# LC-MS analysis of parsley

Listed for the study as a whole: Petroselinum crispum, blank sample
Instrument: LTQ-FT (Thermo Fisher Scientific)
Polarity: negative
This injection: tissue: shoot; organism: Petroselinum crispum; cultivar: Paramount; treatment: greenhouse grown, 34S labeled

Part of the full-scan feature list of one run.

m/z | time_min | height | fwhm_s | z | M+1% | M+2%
481.265 | 39.55 | 8.4e4 | 16 | - | - | -
839.395 | 39.55 | 3.9e4 | 16 | - | - | -
533.151 | 39.55 | 2.8e4 | 27 | - | - | -
498.134 | 39.55 | 2.2e4 | 16 | - | - | -
687.269 | 39.55 | 1.9e4 | 25 | - | - | -
529.158 | 39.55 | 1.3e4 | 28 | - | - | -
585.220 | 39.55 | 1.2e4 | 14 | - | - | -
1023.260 | 39.61 | 1.0e5 | 14 | 1 | 51 | -
1027.328 | 39.61 | 7.2e4 | 13 | - | - | -
371.098 | 39.61 | 6.1e4 | 22 | - | - | -
355.104 | 39.61 | 5.1e4 | 22 | - | - | -
729.263 | 39.61 | 5.1e4 | 17 | 1 | 32 | -
591.193 | 39.61 | 4.6e4 | 36 | 1 | 27 | -
419.156 | 39.61 | 1.1e4 | 20 | - | - | -
299.077 | 39.61 | 1.0e4 | 33 | - | - | -
1203.361 | 39.66 | 1.0e5 | 20 | 1 | 56 | 26
731.261 | 39.66 | 8.2e4 | 22 | 1 | 31 | -
371.135 | 39.66 | 4.6e4 | 22 | 1 | 18 | -
1051.250 | 39.66 | 3.6e4 | 13 | - | - | -
387.130 | 39.66 | 2.9e4 | 25 | - | - | -
411.187 | 39.66 | 2.4e4 | 13 | - | - | -
457.194 | 39.66 | 2.2e4 | 22 | - | - | -
1234.354 | 39.66 | 2.1e4 | 22 | - | - | -
447.093 | 39.71 | 1.2e5 | 17 | 1 | 24 | -
1157.352 | 39.71 | 1.0e5 | 17 | 1 | 50 | -
489.103 | 39.71 | 9.6e4 | 17 | - | - | -
693.292 | 39.71 | 4.3e4 | 25 | - | - | -
1173.345 | 39.71 | 3.8e4 | 17 | - | - | -
1084.357 | 39.71 | 3.2e4 | 17 | - | - | -
379.162 | 39.71 | 1.7e4 | 20 | - | - | -
457.137 | 39.71 | 1.2e4 | 22 | - | - | -
609.237 | 39.77 | 1.3e5 | 14 | 1 | 29 | -
593.153 | 39.77 | 5.6e4 | 24 | - | - | -
811.193 | 39.77 | 5.6e4 | 14 | - | - | -
685.257 | 39.77 | 4.6e4 | 25 | 1 | 25 | -
605.228 | 39.77 | 3.7e4 | 14 | - | - | -
701.249 | 39.77 | 3.3e4 | 17 | 1 | 36 | -
499.146 | 39.77 | 2.2e4 | 21 | - | - | -
719.319 | 39.77 | 2.1e4 | 14 | - | - | -
603.240 | 39.77 | 2.1e4 | 14 | - | - | -
757.279 | 39.77 | 1.7e4 | 24 | - | - | -
647.221 | 39.77 | 1.5e4 | 17 | - | - | -
343.141 | 39.77 | 1.2e4 | 17 | - | - | -
1015.435 | 39.84 | 7.2e4 | 14 | 1 | 31 | -
437.167 | 39.84 | 5.0e4 | 17 | - | - | -
985.414 | 39.84 | 3.5e4 | 38 | 1 | 46 | -
421.164 | 39.84 | 3.0e4 | 19 | - | - | -
679.286 | 39.84 | 2.7e4 | 25 | - | - | -
691.299 | 39.84 | 2.4e4 | 25 | - | - | -
448.181 | 39.84 | 2.3e4 | 14 | - | - | -
803.372 | 39.84 | 1.1e4 | 34 | - | - | -
599.324 | 39.84 | 1.0e4 | 32 | - | - | -
969.420 | 39.90 | 1.2e5 | 19 | 1 | 51 | -
679.151 | 39.90 | 8.6e4 | 15 | - | - | -
917.325 | 39.90 | 6.8e4 | 11 | 1 | 42 | -
449.109 | 39.90 | 4.4e4 | 42 | - | - | -
249.135 | 39.90 | 3.1e4 | 19 | - | - | -
499.205 | 39.90 | 3.0e4 | 14 | - | - | -
405.178 | 39.90 | 2.4e4 | 23 | - | - | -
453.200 | 39.90 | 2.1e4 | 15 | - | - | -
579.228 | 39.90 | 1.9e4 | 32 | - | - | -
887.379 | 39.90 | 1.8e4 | 15 | - | - | -
481.184 | 39.90 | 1.6e4 | 49 | - | - | -
911.394 | 39.90 | 1.2e4 | 15 | - | - | -
459.187 | 39.95 | 1.4e5 | 28 | 1 | 23 | -
1187.365 | 39.95 | 1.2e5 | 15 | - | - | -
1111.347 | 39.95 | 1.1e5 | 15 | - | - | -
1107.335 | 39.95 | 8.8e4 | 23 | - | - | -
993.344 | 39.95 | 6.6e4 | 20 | - | - | -
669.167 | 39.95 | 6.6e4 | 15 | - | - | -
544.204 | 39.95 | 5.6e4 | 19 | - | - | -
449.167 | 39.95 | 5.6e4 | 29 | 1 | 23 | -
1189.371 | 39.95 | 4.3e4 | 12 | - | - | -
353.182 | 39.95 | 2.8e4 | 19 | - | - | -
689.286 | 39.95 | 1.8e4 | 32 | - | - | -
347.136 | 39.95 | 1.4e4 | 20 | - | - | -
311.097 | 39.95 | 1.0e4 | 20 | - | - | -
497.224 | 40.02 | 9.4e4 | 41 | 1 | 23 | -
477.104 | 40.02 | 7.9e4 | 20 | 1 | 25 | -
665.137 | 40.02 | 6.3e4 | 16 | - | - | -
439.183 | 40.02 | 3.3e4 | 20 | - | - | -
431.120 | 40.02 | 3.2e4 | 38 | - | - | -
567.266 | 40.02 | 2.8e4 | 20 | - | - | -
575.160 | 40.02 | 2.7e4 | 26 | - | - | -
1009.333 | 40.02 | 2.6e4 | 13 | - | - | -
523.271 | 40.02 | 2.2e4 | 24 | - | - | -
1063.268 | 40.02 | 1.7e4 | 17 | - | - | -
515.211 | 40.02 | 1.3e4 | 16 | - | - | -
609.278 | 40.02 | 1.3e4 | 72 | - | - | -
435.190 | 40.02 | 1.0e4 | 28 | - | - | -
699.247 | 40.09 | 5.1e4 | 31 | - | - | -
393.177 | 40.09 | 2.5e4 | 26 | - | - | -
347.172 | 40.09 | 1.7e4 | 23 | - | - | -
389.182 | 40.09 | 1.5e4 | 64 | - | - | -
498.161 | 40.17 | 1.2e5 | 20 | - | - | -
563.235 | 40.17 | 5.7e4 | 42 | 1 | 23 | -
713.159 | 40.17 | 2.7e4 | 19 | - | - | -
635.313 | 40.23 | 1.4e5 | 15 | 1 | 27 | -
547.239 | 40.23 | 9.7e4 | 22 | 1 | 29 | -
379.198 | 40.23 | 9.2e4 | 19 | 1 | 22 | -
517.138 | 40.23 | 8.1e4 | 15 | 1 | 24 | -
593.284 | 40.23 | 2.5e4 | 18 | - | - | -
335.136 | 40.23 | 1.6e4 | 15 | - | - | -
501.220 | 40.23 | 1.4e4 | 15 | - | - | -
853.375 | 40.23 | 1.2e4 | 27 | - | - | -
289.130 | 40.28 | 9.1e4 | 18 | 1 | 14 | -
779.276 | 40.28 | 6.2e4 | 22 | 1 | 44 | -
795.333 | 40.28 | 6.1e4 | 14 | - | - | -
679.281 | 40.28 | 4.3e4 | 27 | 1 | 22 | -
571.222 | 40.28 | 4.2e4 | 14 | - | - | -
457.171 | 40.28 | 3.8e4 | 22 | 1 | 28 | -
803.357 | 40.28 | 3.7e4 | 15 | - | - | -
537.196 | 40.28 | 3.4e4 | 14 | - | - | -
965.389 | 40.28 | 3.0e4 | 14 | 1 | 42 | -
839.314 | 40.28 | 2.9e4 | 14 | - | - | -
611.163 | 40.28 | 2.7e4 | 22 | 1 | 25 | -
333.120 | 40.28 | 2.4e4 | 18 | - | - | -
247.119 | 40.28 | 2.3e4 | 22 | - | - | -
851.358 | 40.28 | 1.7e4 | 14 | - | - | -
423.128 | 40.28 | 1.7e4 | 18 | - | - | -
789.318 | 40.28 | 1.3e4 | 30 | - | - | -
338.088 | 40.34 | 1.0e5 | 25 | 1 | 19 | -
679.150 | 40.34 | 5.6e4 | 14 | - | - | -
327.109 | 40.34 | 5.4e4 | 22 | - | - | -
721.333 | 40.34 | 5.3e4 | 14 | 1 | 35 | -
595.131 | 40.34 | 4.6e4 | 22 | 1 | 24 | -
485.224 | 40.34 | 4.6e4 | 22 | - | - | -
439.218 | 40.34 | 4.4e4 | 18 | - | - | -
483.115 | 40.34 | 4.1e4 | 22 | - | - | -
595.225 | 40.34 | 3.4e4 | 18 | - | - | -
619.263 | 40.34 | 2.6e4 | 25 | - | - | -
841.322 | 40.34 | 2.2e4 | 18 | - | - | -
1011.371 | 40.34 | 2.1e4 | 14 | - | - | -
331.066 | 40.34 | 2.0e4 | 25 | - | - | -
1188.364 | 40.34 | 1.9e4 | 30 | - | - | -
355.103 | 40.34 | 1.5e4 | 21 | - | - | -
359.135 | 40.34 | 1.2e4 | 14 | - | - | -
575.272 | 40.34 | 1.1e4 | 35 | - | - | -
797.346 | 40.40 | 8.0e4 | 25 | 1 | 37 | -
967.403 | 40.40 | 6.3e4 | 25 | 1 | 58 | -
529.121 | 40.40 | 6.2e4 | 22 | - | - | -
613.213 | 40.40 | 2.8e4 | 21 | - | - | -
373.187 | 40.40 | 1.8e4 | 18 | - | - | -
417.177 | 40.40 | 1.6e4 | 22 | - | - | -
715.344 | 40.40 | 1.5e4 | 18 | - | - | -
329.071 | 40.40 | 1.4e4 | 25 | - | - | -
385.115 | 40.40 | 1.2e4 | 21 | - | - | -
597.228 | 40.40 | 1.0e4 | 21 | - | - | -
611.297 | 40.40 | 1.0e4 | 57 | - | - | -
337.151 | 40.46 | 1.0e5 | 18 | 1 | 15 | -
973.449 | 40.46 | 9.3e4 | 19 | 1 | 51 | -
971.435 | 40.46 | 6.9e4 | 18 | 1 | 38 | -
471.151 | 40.46 | 4.8e4 | 18 | - | - | -
499.197 | 40.46 | 3.6e4 | 15 | - | - | -
381.083 | 40.46 | 3.1e4 | 22 | - | - | -
799.359 | 40.46 | 2.9e4 | 18 | - | - | -
403.161 | 40.46 | 2.7e4 | 56 | - | - | -
683.312 | 40.46 | 2.6e4 | 29 | - | - | -
911.383 | 40.46 | 2.2e4 | 12 | - | - | -
793.287 | 40.46 | 2.0e4 | 26 | - | - | -
331.177 | 40.46 | 1.9e4 | 15 | - | - | -
993.333 | 40.46 | 1.2e4 | 22 | - | - | -
581.245 | 40.46 | 1.2e4 | 23 | - | - | -
551.175 | 40.54 | 6.3e4 | 34 | 1 | 23 | -
782.150 | 40.54 | 4.6e4 | 15 | - | - | -
371.135 | 40.54 | 3.9e4 | 19 | - | - | -
401.073 | 40.54 | 3.5e4 | 27 | - | - | -
637.159 | 40.54 | 3.4e4 | 15 | - | - | -
357.083 | 40.54 | 3.3e4 | 27 | - | - | -
500.152 | 40.54 | 2.7e4 | 18 | - | - | -
635.168 | 40.54 | 2.5e4 | 19 | - | - | -
361.150 | 40.54 | 2.0e4 | 22 | - | - | -
417.138 | 40.54 | 1.5e4 | 27 | - | - | -
855.393 | 40.54 | 1.5e4 | 26 | - | - | -
347.060 | 40.54 | 1.3e4 | 29 | - | - | -
627.325 | 40.54 | 1.3e4 | 26 | - | - | -
597.143 | 40.59 | 3.5e4 | 15 | - | - | -
665.192 | 40.59 | 3.1e4 | 15 | - | - | -
450.176 | 40.59 | 1.4e4 | 26 | - | - | -
539.235 | 40.59 | 1.2e4 | 26 | - | - | -
647.219 | 40.65 | 1.2e5 | 19 | 1 | 34 | -
811.196 | 40.65 | 5.4e4 | 11 | - | - | -
843.383 | 40.65 | 3.0e4 | 15 | - | - | -
557.185 | 40.65 | 2.8e4 | 15 | - | - | -
445.171 | 40.65 | 2.4e4 | 15 | - | - | -
399.130 | 40.65 | 1.9e4 | 15 | - | - | -
887.374 | 40.65 | 1.6e4 | 30 | - | - | -
559.164 | 40.65 | 1.2e4 | 19 | - | - | -
536.206 | 40.65 | 1.1e4 | 23 | - | - | -
625.141 | 40.72 | 7.8e4 | 15 | 1 | 27 | -
619.165 | 40.72 | 7.5e4 | 15 | - | - | -
369.159 | 40.72 | 6.9e4 | 19 | - | - | -
593.208 | 40.72 | 6.9e4 | 53 | 1 | 27 | -
367.104 | 40.72 | 5.6e4 | 19 | 1 | 17 | -
397.188 | 40.72 | 3.0e4 | 19 | - | - | -
437.203 | 40.72 | 2.1e4 | 34 | - | - | -
371.099 | 40.72 | 1.9e4 | 22 | - | - | -
431.155 | 40.72 | 1.1e4 | 30 | - | - | -
525.219 | 40.79 | 1.0e5 | 23 | - | - | -
681.296 | 40.79 | 6.0e4 | 30 | 1 | 30 | -
495.115 | 40.79 | 4.1e4 | 19 | - | - | -
495.209 | 40.79 | 2.2e4 | 30 | - | - | -
399.094 | 40.79 | 1.8e4 | 23 | - | - | -
967.379 | 40.79 | 1.5e4 | 15 | - | - | -
341.088 | 40.84 | 1.3e5 | 19 | 1 | 18 | -
649.233 | 40.84 | 1.0e5 | 19 | 1 | 32 | -
565.180 | 40.84 | 9.0e4 | 30 | 1 | 24 | -
573.183 | 40.84 | 7.4e4 | 15 | - | - | -
519.173 | 40.84 | 5.8e4 | 30 | 1 | 28 | 76
405.177 | 40.84 | 4.8e4 | 19 | - | - | -
537.195 | 40.84 | 4.4e4 | 15 | - | - | -
449.168 | 40.84 | 3.9e4 | 45 | - | - | -
605.245 | 40.84 | 3.4e4 | 19 | - | - | -
563.200 | 40.84 | 3.0e4 | 15 | - | - | -
401.146 | 40.84 | 2.8e4 | 26 | - | - | -
684.246 | 40.84 | 2.6e4 | 15 | - | - | -
909.304 | 40.84 | 2.4e4 | 26 | - | - | -
847.285 | 40.84 | 2.3e4 | 18 | - | - | -
447.152 | 40.84 | 2.0e4 | 45 | - | - | -
813.217 | 40.84 | 1.4e4 | 19 | - | - | -
829.409 | 40.84 | 1.2e4 | 23 | - | - | -
293.089 | 40.84 | 1.2e4 | 70 | - | - | -
799.215 | 40.84 | 1.1e4 | 34 | - | - | -
341.124 | 40.90 | 1.2e5 | 19 | 1 | 17 | -
543.136 | 40.90 | 1.1e5 | 19 | 1 | 26 | -
499.146 | 40.90 | 7.7e4 | 19 | - | - | -
607.188 | 40.90 | 7.4e4 | 19 | 1 | 23 | -
801.207 | 40.90 | 4.6e4 | 15 | - | - | -
385.078 | 40.90 | 4.3e4 | 22 | - | - | -
685.259 | 40.90 | 3.5e4 | 15 | - | - | -
1013.405 | 40.90 | 3.1e4 | 11 | - | - | -
1047.441 | 40.90 | 2.9e4 | 19 | - | - | -
679.282 | 40.90 | 2.8e4 | 19 | - | - | -
179.056 | 40.90 | 2.7e4 | 26 | - | - | -
501.161 | 40.90 | 2.1e4 | 15 | - | - | -
321.155 | 40.90 | 2.0e4 | 15 | - | - | -
485.164 | 40.90 | 1.9e4 | 18 | - | - | -
1033.454 | 40.90 | 1.4e4 | 59 | - | - | -
1011.391 | 40.90 | 1.4e4 | 26 | - | - | -
473.202 | 40.90 | 1.2e4 | 19 | - | - | -
589.177 | 40.97 | 1.3e5 | 22 | 1 | 24 | -
849.299 | 40.97 | 6.5e4 | 22 | 1 | 36 | -
511.167 | 40.97 | 4.5e4 | 18 | 1 | 15 | -
618.202 | 40.97 | 3.8e4 | 26 | - | - | -
467.180 | 40.97 | 3.0e4 | 18 | - | - | -
972.431 | 40.97 | 1.9e4 | 18 | - | - | -
387.203 | 41.03 | 1.3e5 | 15 | 1 | 18 | -
415.161 | 41.03 | 1.0e5 | 27 | - | - | -
489.106 | 41.03 | 8.9e4 | 15 | - | - | -
475.125 | 41.03 | 2.1e4 | 31 | - | - | -
860.422 | 41.03 | 1.8e4 | 11 | - | - | -
521.219 | 41.03 | 1.7e4 | 26 | - | - | -
487.091 | 41.03 | 1.5e4 | 18 | - | - | -
745.394 | 41.03 | 1.1e4 | 18 | - | - | -
581.189 | 41.03 | 1.1e4 | 26 | - | - | -
749.360 | 41.09 | 1.2e5 | 15 | 1 | 41 | -
723.307 | 41.09 | 9.3e4 | 12 | 1 | 35 | -
801.354 | 41.09 | 9.0e4 | 16 | 1 | 39 | -
737.157 | 41.09 | 7.3e4 | 19 | - | - | -
823.362 | 41.09 | 6.4e4 | 19 | 1 | 43 | -
199.098 | 41.09 | 4.2e4 | 19 | - | - | -
413.146 | 41.15 | 1.2e5 | 19 | 1 | 15 | -
487.146 | 41.15 | 1.2e5 | 19 | 1 | 22 | -
877.370 | 41.15 | 9.1e4 | 23 | 1 | 49 | -
707.313 | 41.15 | 4.0e4 | 19 | - | - | -
479.121 | 41.15 | 3.0e4 | 27 | 1 | 26 | -
477.125 | 41.15 | 3.0e4 | 23 | - | - | -
401.110 | 41.15 | 2.6e4 | 19 | - | - | -
867.351 | 41.15 | 1.4e4 | 15 | - | - | -
481.197 | 41.15 | 1.4e4 | 19 | - | - | -
605.151 | 41.22 | 1.4e5 | 16 | - | - | -
445.211 | 41.22 | 6.1e4 | 20 | - | - | -
759.307 | 41.22 | 5.0e4 | 19 | - | - | -
711.346 | 41.22 | 4.3e4 | 87 | 1 | 43 | -
828.301 | 41.22 | 4.2e4 | 16 | - | - | -
567.264 | 41.22 | 3.5e4 | 24 | - | - | -
327.145 | 41.22 | 3.4e4 | 19 | - | - | -
549.215 | 41.22 | 1.8e4 | 16 | - | - | -
625.138 | 41.22 | 1.8e4 | 23 | - | - | -
714.365 | 41.22 | 1.6e4 | 88 | - | - | -
471.245 | 41.29 | 1.0e5 | 20 | - | - | -
365.182 | 41.29 | 8.1e4 | 20 | - | - | -
525.220 | 41.29 | 8.0e4 | 20 | - | - | -
561.182 | 41.29 | 5.5e4 | 24 | - | - | -
479.215 | 41.29 | 4.6e4 | 20 | - | - | -
573.146 | 41.29 | 2.9e4 | 27 | - | - | -
871.387 | 41.29 | 1.5e4 | 16 | - | - | -
355.104 | 41.29 | 1.3e4 | 31 | - | - | -
841.366 | 41.29 | 1.1e4 | 20 | - | - | -
629.249 | 41.35 | 1.4e5 | 24 | 1 | 33 | -
565.250 | 41.35 | 7.3e4 | 32 | 1 | 27 | -
503.176 | 41.35 | 6.6e4 | 21 | - | - | -
587.164 | 41.35 | 5.2e4 | 20 | 1 | 28 | -
973.454 | 41.35 | 5.2e4 | 38 | 1 | 47 | -
971.439 | 41.35 | 4.1e4 | 16 | - | - | -
967.401 | 41.35 | 2.0e4 | 20 | - | - | -
563.235 | 41.35 | 1.6e4 | 40 | - | - | -
970.440 | 41.35 | 1.1e4 | 42 | - | - | -
723.175 | 41.41 | 1.1e5 | 17 | 1 | 35 | -
631.258 | 41.41 | 1.1e5 | 28 | 1 | 34 | -
519.115 | 41.41 | 9.2e4 | 20 | 1 | 27 | -
385.114 | 41.41 | 7.9e4 | 24 | 1 | 16 | -
767.164 | 41.41 | 4.2e4 | 24 | - | - | -
451.218 | 41.41 | 2.4e4 | 25 | - | - | -
855.392 | 41.41 | 2.3e4 | 39 | - | - | -
221.067 | 41.41 | 1.5e4 | 54 | - | - | -
858.401 | 41.41 | 1.4e4 | 24 | - | - | -
875.316 | 41.49 | 1.2e5 | 24 | - | - | -
504.152 | 41.49 | 5.9e4 | 20 | - | - | -
613.212 | 41.49 | 5.6e4 | 16 | - | - | -
713.360 | 41.49 | 5.5e4 | 118 | - | - | -
497.224 | 41.49 | 5.3e4 | 20 | - | - | -
277.130 | 41.49 | 3.9e4 | 24 | - | - | -
697.231 | 41.49 | 3.4e4 | 20 | - | - | -
267.088 | 41.49 | 2.9e4 | 24 | - | - | -
667.282 | 41.49 | 2.1e4 | 17 | - | - | -
816.426 | 41.49 | 1.9e4 | 33 | - | - | -
483.207 | 41.49 | 1.4e4 | 36 | - | - | -
235.119 | 41.49 | 1.3e4 | 16 | - | - | -
873.303 | 41.57 | 1.2e5 | 21 | 1 | 52 | -
715.248 | 41.57 | 1.2e5 | 17 | 1 | 36 | -
623.203 | 41.57 | 4.8e4 | 29 | 1 | 30 | -
163.040 | 41.57 | 3.8e4 | 21 | - | - | -
679.283 | 41.57 | 3.7e4 | 21 | 1 | 30 | -
671.256 | 41.57 | 2.9e4 | 50 | - | - | -
783.307 | 41.57 | 1.7e4 | 12 | - | - | -
534.163 | 41.57 | 1.6e4 | 24 | - | - | -
619.187 | 41.57 | 1.5e4 | 38 | - | - | -
531.169 | 41.57 | 1.1e4 | 28 | - | - | -
643.226 | 41.63 | 1.1e5 | 16 | 1 | 37 | -
841.205 | 41.63 | 9.5e4 | 21 | 1 | 46 | -
757.257 | 41.63 | 8.2e4 | 21 | 1 | 36 | -
750.187 | 41.63 | 6.1e4 | 16 | - | - | -
481.193 | 41.63 | 5.2e4 | 21 | - | - | -
791.263 | 41.63 | 4.5e4 | 16 | - | - | -
657.244 | 41.63 | 4.1e4 | 16 | - | - | -
843.262 | 41.63 | 3.7e4 | 16 | - | - | -
429.214 | 41.63 | 1.8e4 | 29 | - | - | -
549.254 | 41.63 | 1.4e4 | 16 | - | - | -
667.148 | 41.63 | 1.3e4 | 16 | - | - | -
833.346 | 41.69 | 1.2e5 | 16 | - | - | -
487.146 | 41.69 | 1.1e5 | 26 | - | - | -
561.220 | 41.69 | 8.4e4 | 16 | 1 | 25 | -
373.187 | 41.69 | 7.5e4 | 21 | 1 | 22 | -
683.312 | 41.69 | 5.5e4 | 16 | - | - | -
754.256 | 41.69 | 5.4e4 | 21 | - | - | -
387.167 | 41.69 | 4.6e4 | 30 | - | - | -
963.413 | 41.69 | 4.1e4 | 16 | - | - | -
847.325 | 41.69 | 3.9e4 | 16 | - | - | -
782.155 | 41.69 | 3.6e4 | 25 | - | - | -
581.189 | 41.69 | 3.1e4 | 16 | - | - | -
443.122 | 41.69 | 3.1e4 | 16 | - | - | -
417.178 | 41.69 | 3.0e4 | 26 | - | - | -
347.172 | 41.69 | 2.7e4 | 26 | - | - | -
419.193 | 41.69 | 2.6e4 | 26 | - | - | -
485.224 | 41.69 | 2.4e4 | 25 | - | - | -
431.156 | 41.69 | 2.2e4 | 34 | - | - | -
964.403 | 41.69 | 2.1e4 | 17 | - | - | -
849.330 | 41.69 | 1.8e4 | 21 | - | - | -
535.241 | 41.69 | 1.3e4 | 17 | - | - | -
325.093 | 41.76 | 1.4e5 | 21 | - | - | -
741.258 | 41.76 | 1.0e5 | 21 | 1 | 34 | -
335.171 | 41.76 | 6.1e4 | 17 | - | - | -
925.391 | 41.76 | 4.4e4 | 16 | - | - | -
539.234 | 41.76 | 3.9e4 | 38 | 1 | 30 | -
1033.434 | 41.76 | 3.9e4 | 57 | 1 | 49 | -
763.344 | 41.76 | 3.0e4 | 21 | - | - | -
311.099 | 41.76 | 2.2e4 | 42 | - | - | -
413.185 | 41.84 | 1.3e5 | 22 | - | - | -
927.305 | 41.84 | 4.1e4 | 21 | - | - | -
880.392 | 41.84 | 3.9e4 | 29 | - | - | -
475.173 | 41.84 | 2.7e4 | 17 | - | - | -
526.199 | 41.84 | 2.7e4 | 25 | - | - | -
429.177 | 41.84 | 2.4e4 | 17 | - | - | -
453.140 | 41.84 | 2.1e4 | 18 | - | - | -
895.395 | 41.84 | 1.9e4 | 21 | - | - | -
493.226 | 41.84 | 1.7e4 | 17 | - | - | -
251.078 | 41.84 | 1.5e4 | 26 | - | - | -
795.336 | 41.84 | 1.3e4 | 26 | - | - | -
799.301 | 41.91 | 9.8e4 | 26 | 1 | 47 | 33
969.420 | 41.91 | 8.5e4 | 18 | - | - | -
511.145 | 41.91 | 7.4e4 | 18 | - | - | -
263.093 | 41.91 | 6.8e4 | 18 | - | - | -
903.412 | 41.91 | 6.2e4 | 13 | - | - | -
853.373 | 41.91 | 4.9e4 | 34 | - | - | -
191.056 | 41.91 | 3.8e4 | 41 | - | - | -
497.180 | 41.91 | 2.7e4 | 22 | - | - | -
471.154 | 41.91 | 2.0e4 | 18 | - | - | -
959.409 | 41.91 | 1.0e4 | 44 | - | - | -
463.125 | 41.98 | 6.0e4 | 21 | - | - | -
653.306 | 41.98 | 5.2e4 | 21 | - | - | -
1035.459 | 41.98 | 4.5e4 | 17 | - | - | -
639.249 | 41.98 | 4.4e4 | 17 | - | - | -
509.131 | 41.98 | 2.8e4 | 16 | - | - | -
697.162 | 41.98 | 2.6e4 | 25 | - | - | -
597.184 | 41.98 | 1.6e4 | 18 | - | - | -
496.146 | 41.98 | 1.5e4 | 30 | - | - | -
537.327 | 41.98 | 1.2e4 | 17 | - | - | -
473.167 | 42.05 | 1.3e5 | 16 | 1 | 21 | -
569.224 | 42.05 | 9.6e4 | 16 | - | - | -
